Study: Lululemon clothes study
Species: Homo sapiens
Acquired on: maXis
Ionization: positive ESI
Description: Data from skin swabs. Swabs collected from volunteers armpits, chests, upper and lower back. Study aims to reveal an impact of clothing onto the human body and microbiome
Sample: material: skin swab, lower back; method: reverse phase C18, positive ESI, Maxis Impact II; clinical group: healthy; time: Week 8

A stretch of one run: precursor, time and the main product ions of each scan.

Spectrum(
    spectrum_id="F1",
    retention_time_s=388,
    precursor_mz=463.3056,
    mz_values=[109.063, 150.140, 189.114, 213.076, 231.084, 235.103, 271.110, 327.222, 335.195, 390.742, 425.141, 454.845, 461.271, 463.301],
    intensity_values=[140, 108, 140, 108, 108, 108, 124, 148, 108, 140, 120, 132, 124, 999]
)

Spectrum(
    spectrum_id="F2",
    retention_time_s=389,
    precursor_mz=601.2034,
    mz_values=[89.058, 123.040, 227.129, 233.080, 253.103, 327.143, 378.211, 382.086, 425.317, 459.269, 479.168, 596.329, 599.355, 601.208],
    intensity_values=[96, 96, 93, 300, 107, 96, 107, 155, 96, 96, 238, 131, 196, 999]
)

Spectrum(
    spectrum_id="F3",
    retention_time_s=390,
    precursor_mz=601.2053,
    mz_values=[89.056, 177.092, 233.079, 270.275, 327.188, 351.202, 381.098, 415.255, 429.250, 479.167, 515.400, 582.430, 594.391, 601.206],
    intensity_values=[85, 80, 188, 93, 83, 95, 173, 135, 85, 123, 83, 83, 100, 999]
)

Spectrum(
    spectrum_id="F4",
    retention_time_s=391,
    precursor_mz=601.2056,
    mz_values=[126.099, 145.113, 154.075, 197.083, 233.080, 253.141, 287.244, 303.250, 305.197, 412.252, 416.263, 579.823, 598.365, 601.203],
    intensity_values=[131, 155, 147, 139, 202, 135, 147, 131, 135, 131, 202, 131, 214, 999]
)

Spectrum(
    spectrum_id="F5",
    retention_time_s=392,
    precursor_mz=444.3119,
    mz_values=[133.081, 177.112, 178.116, 181.996, 210.120, 221.143, 237.151, 266.237, 287.186, 333.189, 338.217, 428.321, 435.281, 442.748],
    intensity_values=[577, 843, 921, 577, 999, 484, 515, 546, 515, 796, 546, 484, 812, 577]
)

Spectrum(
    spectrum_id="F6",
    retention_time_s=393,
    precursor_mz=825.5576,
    mz_values=[149.097, 183.115, 199.081, 227.126, 259.206, 311.190, 367.299, 465.326, 527.357, 544.205, 639.362, 684.364, 823.513, 825.550],
    intensity_values=[137, 148, 126, 108, 112, 112, 108, 115, 112, 112, 108, 130, 126, 999]
)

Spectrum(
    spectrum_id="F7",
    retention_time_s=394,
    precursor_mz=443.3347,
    mz_values=[140.109, 166.089, 166.166, 174.937, 178.118, 218.093, 221.059, 264.935, 361.127, 375.203, 379.260, 400.158, 403.199, 443.333],
    intensity_values=[142, 177, 157, 142, 167, 193, 152, 137, 132, 213, 152, 177, 208, 999]
)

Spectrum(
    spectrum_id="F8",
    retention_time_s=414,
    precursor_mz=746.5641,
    mz_values=[89.058, 133.086, 171.108, 177.120, 221.133, 271.263, 314.113, 359.249, 439.225, 494.693, 621.642, 730.388, 743.444, 746.562],
    intensity_values=[153, 290, 145, 290, 145, 172, 184, 141, 153, 141, 141, 153, 290, 999]
)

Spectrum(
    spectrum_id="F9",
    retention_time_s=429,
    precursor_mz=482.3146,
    mz_values=[85.104, 89.060, 125.113, 133.085, 175.099, 177.111, 255.234, 276.102, 334.173, 373.227, 479.816, 479.963, 480.318, 482.315],
    intensity_values=[104, 82, 65, 111, 160, 154, 72, 72, 76, 74, 69, 76, 69, 999]
)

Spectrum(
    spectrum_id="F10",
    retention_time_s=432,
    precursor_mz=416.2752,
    mz_values=[221.137, 228.139, 243.023, 255.230, 356.150, 357.146, 375.289, 381.301, 393.218, 399.343, 405.291, 405.788, 414.432, 416.274],
    intensity_values=[147, 158, 169, 209, 198, 152, 135, 135, 135, 175, 135, 135, 147, 999]
)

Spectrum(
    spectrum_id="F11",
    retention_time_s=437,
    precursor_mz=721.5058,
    mz_values=[184.073, 229.087, 339.217, 364.279, 365.139, 367.211, 457.311, 487.234, 491.269, 549.384, 626.377, 687.446, 719.499, 721.509],
    intensity_values=[289, 256, 223, 231, 223, 429, 215, 248, 281, 215, 215, 223, 248, 999]
)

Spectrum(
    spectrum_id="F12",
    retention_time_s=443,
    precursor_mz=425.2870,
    mz_values=[83.091, 175.156, 233.092, 235.018, 279.210, 325.200, 327.805, 383.185, 406.369, 409.249, 423.211, 423.334, 423.401, 425.287],
    intensity_values=[70, 54, 45, 52, 63, 68, 45, 54, 66, 43, 61, 75, 54, 999]
)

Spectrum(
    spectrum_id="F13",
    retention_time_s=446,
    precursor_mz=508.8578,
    mz_values=[87.045, 89.064, 133.084, 177.107, 221.140, 351.705, 391.194, 395.229, 396.720, 489.862, 493.407, 500.346, 501.340, 508.862],
    intensity_values=[425, 450, 612, 662, 475, 487, 437, 861, 450, 937, 462, 999, 450, 861]
)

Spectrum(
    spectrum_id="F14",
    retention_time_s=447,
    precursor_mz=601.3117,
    mz_values=[81.033, 225.045, 251.148, 283.174, 287.101, 339.252, 357.251, 471.175, 524.864, 527.224, 594.404, 598.377, 598.484, 601.310],
    intensity_values=[170, 170, 182, 170, 170, 170, 187, 176, 176, 199, 165, 176, 267, 999]
)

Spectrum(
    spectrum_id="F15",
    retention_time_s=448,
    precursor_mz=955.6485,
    mz_values=[135.094, 159.121, 225.114, 264.932, 379.296, 521.352, 585.422, 695.255, 739.473, 886.461, 894.382, 951.675, 953.661, 955.651],
    intensity_values=[291, 252, 252, 349, 252, 262, 378, 262, 252, 330, 378, 601, 281, 999]
)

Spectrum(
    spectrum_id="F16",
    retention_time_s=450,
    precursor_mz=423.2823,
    mz_values=[85.102, 102.069, 157.103, 177.108, 188.080, 197.181, 221.145, 223.161, 225.161, 234.057, 386.317, 399.283, 405.364, 423.283],
    intensity_values=[206, 174, 153, 148, 190, 148, 169, 190, 206, 153, 196, 159, 174, 999]
)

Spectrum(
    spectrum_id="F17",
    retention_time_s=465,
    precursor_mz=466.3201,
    mz_values=[113.093, 115.119, 117.090, 117.108, 121.065, 142.085, 173.155, 185.134, 301.214, 383.314, 413.326, 427.292, 461.265, 466.317],
    intensity_values=[146, 141, 128, 137, 181, 172, 473, 155, 141, 124, 128, 133, 133, 999]
)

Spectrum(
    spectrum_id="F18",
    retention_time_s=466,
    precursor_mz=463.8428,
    mz_values=[115.112, 116.115, 117.093, 149.135, 173.154, 213.109, 231.192, 233.175, 244.176, 250.216, 272.194, 273.167, 371.240, 383.315],
    intensity_values=[714, 361, 866, 371, 999, 304, 504, 400, 304, 323, 352, 314, 523, 304]
)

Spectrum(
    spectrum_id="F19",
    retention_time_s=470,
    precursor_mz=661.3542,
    mz_values=[101.099, 116.069, 117.093, 175.136, 239.089, 472.249, 541.396, 542.409, 543.325, 558.408, 617.064, 659.402, 659.477, 661.358],
    intensity_values=[78, 71, 81, 76, 66, 66, 145, 85, 71, 69, 74, 88, 83, 999]
)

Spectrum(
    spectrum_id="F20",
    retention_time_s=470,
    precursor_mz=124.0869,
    mz_values=[93.958, 107.060, 124.087],
    intensity_values=[293, 174, 999]
)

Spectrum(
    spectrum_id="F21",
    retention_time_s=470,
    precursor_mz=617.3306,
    mz_values=[89.060, 108.084, 141.146, 156.184, 170.115, 217.110, 293.178, 316.044, 317.178, 355.155, 428.804, 497.981, 537.445, 617.328],
    intensity_values=[139, 148, 167, 167, 177, 129, 139, 134, 129, 158, 143, 191, 268, 999]
)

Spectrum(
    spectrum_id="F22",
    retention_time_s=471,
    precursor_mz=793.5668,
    mz_values=[99.079, 117.095, 175.134, 193.158, 331.230, 360.251, 365.136, 556.410, 621.400, 673.483, 692.519, 699.301, 747.474, 793.567],
    intensity_values=[245, 262, 330, 271, 330, 271, 279, 254, 254, 237, 364, 279, 254, 999]
)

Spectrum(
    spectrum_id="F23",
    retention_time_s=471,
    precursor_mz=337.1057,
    mz_values=[125.030, 190.901, 243.091, 245.079, 269.869, 319.281, 335.145, 335.217, 337.106],
    intensity_values=[157, 69, 65, 83, 83, 92, 139, 79, 999]
)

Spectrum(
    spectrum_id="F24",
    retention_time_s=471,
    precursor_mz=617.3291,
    mz_values=[93.072, 119.051, 125.097, 133.085, 151.091, 167.107, 175.133, 189.089, 245.151, 285.243, 454.362, 497.381, 538.422, 617.332],
    intensity_values=[336, 287, 297, 317, 307, 277, 326, 366, 237, 267, 247, 257, 257, 999]
)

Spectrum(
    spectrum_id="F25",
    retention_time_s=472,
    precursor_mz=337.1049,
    mz_values=[169.959, 241.223, 284.812, 311.877, 318.086, 335.191, 337.104],
    intensity_values=[22, 106, 87, 98, 102, 91, 999]
)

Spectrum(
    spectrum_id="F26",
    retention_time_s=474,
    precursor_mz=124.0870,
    mz_values=[93.962, 99.960, 124.087],
    intensity_values=[182, 261, 999]
)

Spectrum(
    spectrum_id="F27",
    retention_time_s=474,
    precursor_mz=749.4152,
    mz_values=[157.067, 165.127, 167.085, 247.215, 251.147, 288.144, 330.101, 629.468, 630.469, 669.520, 702.583, 747.487, 747.529, 749.411],
    intensity_values=[61, 92, 66, 80, 80, 75, 80, 190, 92, 105, 75, 78, 97, 999]
)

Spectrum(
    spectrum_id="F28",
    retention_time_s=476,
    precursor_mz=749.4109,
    mz_values=[173.113, 328.208, 349.288, 456.352, 479.222, 510.387, 629.456, 629.492, 630.463, 631.478, 649.427, 747.510, 747.590, 749.415],
    intensity_values=[89, 102, 115, 79, 82, 85, 92, 112, 79, 92, 92, 122, 79, 999]
)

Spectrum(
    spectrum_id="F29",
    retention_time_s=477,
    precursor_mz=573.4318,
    mz_values=[257.182, 261.163, 266.163, 283.154, 324.842, 333.197, 342.922, 349.265, 496.263, 538.032, 553.402, 563.365, 571.415, 573.435],
    intensity_values=[98, 169, 98, 126, 131, 136, 120, 136, 164, 186, 98, 153, 126, 999]
)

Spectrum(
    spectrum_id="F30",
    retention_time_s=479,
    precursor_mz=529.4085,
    mz_values=[97.065, 115.058, 146.115, 190.901, 201.163, 208.905, 267.144, 340.326, 396.134, 489.317, 495.317, 500.329, 510.429, 529.405],
    intensity_values=[196, 183, 222, 144, 222, 196, 163, 144, 202, 144, 183, 196, 150, 999]
)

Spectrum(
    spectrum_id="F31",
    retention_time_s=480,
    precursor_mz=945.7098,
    mz_values=[101.102, 115.112, 173.154, 174.158, 175.134, 231.196, 232.195, 233.175, 234.173, 249.207, 250.209, 290.241, 291.218, 366.304],
    intensity_values=[220, 357, 999, 264, 264, 348, 264, 224, 189, 348, 220, 251, 220, 242]
)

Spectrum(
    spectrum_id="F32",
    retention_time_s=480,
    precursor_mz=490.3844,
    mz_values=[101.098, 115.073, 115.111, 116.117, 117.083, 173.152, 212.176, 214.165, 231.196, 249.227, 330.236, 371.249, 447.291, 484.356],
    intensity_values=[192, 192, 999, 186, 186, 959, 238, 232, 267, 256, 250, 221, 215, 203]
)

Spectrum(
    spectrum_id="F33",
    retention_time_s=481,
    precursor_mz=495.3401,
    mz_values=[81.031, 89.064, 101.096, 115.113, 117.091, 123.116, 137.055, 159.137, 173.154, 215.140, 243.175, 484.354, 493.354, 495.341],
    intensity_values=[201, 65, 67, 85, 75, 69, 59, 59, 106, 59, 59, 67, 149, 999]
)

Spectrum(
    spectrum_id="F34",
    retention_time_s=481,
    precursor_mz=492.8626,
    mz_values=[115.112, 173.152, 175.104, 185.136, 221.137, 231.192, 234.179, 246.903, 258.966, 272.707, 307.248, 484.361, 485.341, 491.068],
    intensity_values=[999, 790, 281, 672, 309, 272, 272, 254, 327, 418, 245, 245, 263, 254]
)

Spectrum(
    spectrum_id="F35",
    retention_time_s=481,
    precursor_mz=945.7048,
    mz_values=[115.114, 173.154, 174.160, 176.139, 189.153, 231.197, 233.172, 275.215, 289.245, 308.243, 365.310, 367.289, 615.358, 943.979],
    intensity_values=[457, 999, 491, 237, 254, 550, 262, 237, 330, 271, 237, 296, 288, 347]
)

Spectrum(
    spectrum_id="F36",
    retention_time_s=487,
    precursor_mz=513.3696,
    mz_values=[81.032, 115.076, 115.113, 117.092, 173.154, 175.131, 231.194, 233.173, 289.238, 291.216, 307.251, 330.745, 465.342, 513.373],
    intensity_values=[159, 253, 999, 219, 639, 626, 399, 309, 206, 189, 180, 167, 184, 223]
)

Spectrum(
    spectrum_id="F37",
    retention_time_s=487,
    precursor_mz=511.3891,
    mz_values=[115.079, 115.112, 117.091, 173.155, 174.157, 175.131, 200.081, 214.150, 231.198, 233.175, 291.216, 423.329, 508.558, 509.556],
    intensity_values=[297, 634, 714, 999, 301, 258, 170, 159, 238, 166, 206, 163, 242, 222]
)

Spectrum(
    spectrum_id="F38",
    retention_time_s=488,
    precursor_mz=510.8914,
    mz_values=[81.033, 101.097, 115.113, 116.114, 117.090, 173.154, 174.156, 175.133, 231.196, 233.175, 289.238, 307.249, 311.220, 508.545],
    intensity_values=[216, 179, 999, 164, 660, 915, 156, 495, 228, 493, 164, 140, 134, 158]
)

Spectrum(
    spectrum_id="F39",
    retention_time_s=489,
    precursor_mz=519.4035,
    mz_values=[81.032, 115.112, 117.091, 173.155, 175.136, 185.139, 231.192, 243.171, 249.210, 272.194, 289.240, 301.222, 365.292, 389.244],
    intensity_values=[222, 999, 247, 688, 150, 131, 185, 148, 133, 185, 138, 168, 128, 126]
)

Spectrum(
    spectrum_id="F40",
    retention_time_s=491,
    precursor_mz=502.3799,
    mz_values=[99.079, 101.093, 115.079, 115.113, 117.093, 118.093, 159.142, 173.154, 174.152, 175.135, 233.174, 338.159, 349.254, 499.398],
    intensity_values=[276, 344, 517, 723, 999, 293, 258, 508, 258, 586, 474, 267, 301, 301]
)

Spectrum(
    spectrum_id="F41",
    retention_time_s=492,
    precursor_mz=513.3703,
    mz_values=[81.031, 115.077, 115.113, 116.116, 117.091, 159.138, 173.153, 175.132, 185.131, 231.195, 233.175, 291.219, 307.250, 349.249],
    intensity_values=[290, 174, 999, 154, 661, 151, 876, 371, 236, 261, 384, 151, 149, 205]
)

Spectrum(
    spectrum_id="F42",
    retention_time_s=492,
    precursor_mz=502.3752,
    mz_values=[97.101, 117.092, 173.153, 175.132, 190.901, 215.877, 234.143, 234.178, 337.032, 349.253, 401.240, 499.387, 500.385, 502.381],
    intensity_values=[201, 999, 378, 403, 260, 243, 218, 294, 218, 218, 210, 218, 260, 243]
)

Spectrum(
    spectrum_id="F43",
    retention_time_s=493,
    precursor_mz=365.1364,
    mz_values=[169.153, 349.202, 363.172, 363.210, 363.384, 365.139],
    intensity_values=[121, 74, 174, 154, 275, 999]
)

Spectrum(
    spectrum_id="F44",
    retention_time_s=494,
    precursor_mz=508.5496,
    mz_values=[115.074, 115.110, 117.092, 173.154, 175.133, 192.164, 213.141, 233.187, 291.211, 440.157, 452.675, 504.285, 506.327, 508.549],
    intensity_values=[179, 187, 520, 520, 382, 179, 162, 195, 187, 203, 219, 252, 219, 999]
)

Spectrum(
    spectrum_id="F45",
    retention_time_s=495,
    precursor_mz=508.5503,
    mz_values=[115.108, 115.136, 117.093, 173.152, 175.134, 191.055, 223.099, 256.264, 365.136, 371.250, 397.332, 408.678, 446.821, 508.545],
    intensity_values=[176, 369, 302, 201, 235, 210, 227, 193, 185, 218, 185, 193, 201, 999]
)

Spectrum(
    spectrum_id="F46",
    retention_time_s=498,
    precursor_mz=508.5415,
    mz_values=[87.040, 177.113, 197.226, 199.070, 256.262, 284.268, 285.300, 400.813, 405.323, 463.264, 499.355, 499.884, 505.336, 508.547],
    intensity_values=[116, 272, 140, 99, 103, 95, 95, 95, 95, 107, 124, 132, 107, 999]
)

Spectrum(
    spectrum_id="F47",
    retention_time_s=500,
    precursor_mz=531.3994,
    mz_values=[80.947, 115.075, 115.111, 116.080, 117.091, 173.152, 174.163, 175.135, 233.176, 249.187, 349.258, 367.258, 465.346, 524.341],
    intensity_values=[181, 305, 999, 254, 859, 233, 191, 295, 430, 166, 186, 176, 316, 155]
)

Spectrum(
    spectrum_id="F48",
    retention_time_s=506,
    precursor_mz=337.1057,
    mz_values=[123.116, 149.135, 163.133, 177.166, 233.227, 243.020, 254.236, 272.812, 286.988, 315.135, 321.291, 321.320, 335.189, 337.107],
    intensity_values=[222, 179, 148, 154, 148, 117, 160, 37, 86, 136, 142, 123, 253, 999]
)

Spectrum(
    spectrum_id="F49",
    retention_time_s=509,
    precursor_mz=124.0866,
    mz_values=[83.056, 124.086],
    intensity_values=[124, 999]
)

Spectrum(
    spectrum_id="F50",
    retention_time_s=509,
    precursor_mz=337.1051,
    mz_values=[95.090, 200.962, 212.196, 242.848, 303.307, 319.201, 320.087, 321.318, 335.179, 335.223, 337.103],
    intensity_values=[187, 159, 137, 66, 115, 77, 121, 121, 121, 104, 999]
)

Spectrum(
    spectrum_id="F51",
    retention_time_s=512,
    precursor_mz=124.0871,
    mz_values=[123.089, 124.036, 124.055, 124.088],
    intensity_values=[132, 99, 141, 999]
)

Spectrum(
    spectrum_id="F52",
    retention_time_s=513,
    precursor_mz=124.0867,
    mz_values=[83.059, 124.087],
    intensity_values=[142, 999]
)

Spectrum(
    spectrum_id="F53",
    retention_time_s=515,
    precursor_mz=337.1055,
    mz_values=[277.171, 303.798, 321.319, 332.953, 335.185, 337.102],
    intensity_values=[98, 93, 115, 44, 115, 999]
)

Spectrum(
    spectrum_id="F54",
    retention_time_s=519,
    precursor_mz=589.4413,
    mz_values=[115.111, 117.090, 159.136, 173.153, 175.132, 175.170, 233.173, 234.183, 291.213, 302.026, 349.265, 365.150, 406.835, 587.544],
    intensity_values=[530, 999, 199, 354, 451, 181, 287, 208, 225, 164, 155, 155, 181, 367]
)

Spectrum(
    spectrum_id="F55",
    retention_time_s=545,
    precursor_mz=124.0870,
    mz_values=[84.042, 124.087],
    intensity_values=[99, 999]
)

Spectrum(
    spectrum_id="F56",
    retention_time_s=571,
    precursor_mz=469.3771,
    mz_values=[206.964, 241.083, 287.149, 287.174, 339.258, 372.190, 389.208, 432.415, 451.366, 466.530, 467.375, 469.378],
    intensity_values=[191, 227, 109, 627, 191, 54, 145, 100, 227, 173, 182, 999]
)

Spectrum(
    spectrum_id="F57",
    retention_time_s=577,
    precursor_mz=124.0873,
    mz_values=[123.063, 123.092, 123.964, 124.041, 124.064, 124.086],
    intensity_values=[93, 120, 87, 93, 169, 999]
)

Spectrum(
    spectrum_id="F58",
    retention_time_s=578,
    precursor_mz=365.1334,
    mz_values=[149.025, 193.083, 199.132, 203.069, 207.110, 215.023, 238.078, 305.216, 337.339, 363.214],
    intensity_values=[743, 999, 384, 947, 410, 640, 743, 640, 435, 563]
)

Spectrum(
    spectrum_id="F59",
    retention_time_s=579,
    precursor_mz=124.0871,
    mz_values=[123.091, 123.966, 124.034, 124.087, 124.165],
    intensity_values=[122, 42, 92, 999, 85]
)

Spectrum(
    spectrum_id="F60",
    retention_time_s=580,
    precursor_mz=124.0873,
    mz_values=[106.876, 124.086],
    intensity_values=[13, 999]
)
